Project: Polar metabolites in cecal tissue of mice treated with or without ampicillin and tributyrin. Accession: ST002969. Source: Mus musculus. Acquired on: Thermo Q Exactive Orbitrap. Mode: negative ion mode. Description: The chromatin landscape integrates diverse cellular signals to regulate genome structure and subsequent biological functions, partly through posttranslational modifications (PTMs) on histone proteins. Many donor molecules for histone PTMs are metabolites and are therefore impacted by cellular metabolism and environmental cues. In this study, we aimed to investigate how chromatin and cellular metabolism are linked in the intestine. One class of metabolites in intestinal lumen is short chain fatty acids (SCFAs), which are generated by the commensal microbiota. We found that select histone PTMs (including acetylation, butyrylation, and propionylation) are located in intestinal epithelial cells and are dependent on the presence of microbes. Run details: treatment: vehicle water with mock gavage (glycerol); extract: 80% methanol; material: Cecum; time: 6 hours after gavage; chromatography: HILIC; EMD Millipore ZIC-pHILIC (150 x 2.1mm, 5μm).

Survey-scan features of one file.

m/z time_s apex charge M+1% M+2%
193.035 989 5.1e5 1 7 -
145.014 999 1.6e6 1 6 -
101.024 999 9.3e5 1 4 -
128.010 1001 1.5e6 1 4 1
445.054 1005 3.1e5 1 12 3
133.014 1020 5.9e7 1 4 1
115.004 1020 4.4e6 1 5 1
71.014 1020 8.2e5 1 5 -
106.041 1022 5.5e5 - - -
96.970 1024 3.8e6 - - -
128.010 1028 4.5e5 - - -
505.989 1030 7.9e5 1 12 3
565.048 1036 1.1e6 1 18 5
135.030 1044 3.2e6 1 4 1
207.015 1044 7.1e5 1 6 2
152.986 1052 5.9e5 1 4 5
128.010 1079 1.8e6 - - -
259.013 1085 3.5e5 1 8 5
633.128 1091 6.6e5 1 24 8
106.041 1092 3.1e5 - - -
671.083 1093 3.6e5 1 23 17
611.145 1095 1.3e7 1 25 10
649.101 1095 1.3e6 1 26 17
305.069 1096 5.8e5 2 25 -
687.057 1097 4.8e5 1 25 26
88.988 1098 6.8e5 1 3 1
173.009 1100 7.4e5 1 6 1
129.019 1100 4.9e5 1 5 -
96.960 1110 2.7e6 - - -
128.960 1124 7.4e6 1 2 8
100.965 1124 5.6e5 - - -
191.020 1126 1.0e6 1 7 1
95.986 1126 3.1e5 - - -
84.009 1132 3.8e5 - - -
128.010 1134 1.6e6 - - -
56.996 1145 8.2e5 - - -
100.986 1145 4.6e5 - - -
84.991 1147 4.7e6 - - -
112.986 1149 2.7e7 1 2 1
180.973 1149 4.6e5 - - -
248.960 1149 3.8e5 1 6 -
152.978 1151 9.9e5 - - -
218.950 1151 6.0e5 - - -
106.041 1165 3.7e5 - - -
116.929 1237 1.9e6 - - -
194.906 1239 6.3e5 - - -
112.937 1303 7.0e5 - - -
158.978 1486 6.1e5 1 13 -
128.035 1556 6.3e5 - - -
178.978 1596 4.9e5 1 4 -
106.041 1699 1.4e6 - - -
107.036 1701 4.4e5 - - -
88.040 1713 3.2e5 - - -
88.040 1719 3.3e5 - - -
88.040 1730 3.9e5 - - -
112.052 1734 3.3e5 1 6 -
88.040 1748 3.9e5 - - -
88.040 1772 4.8e5 - - -
112.052 1780 3.2e5 - - -
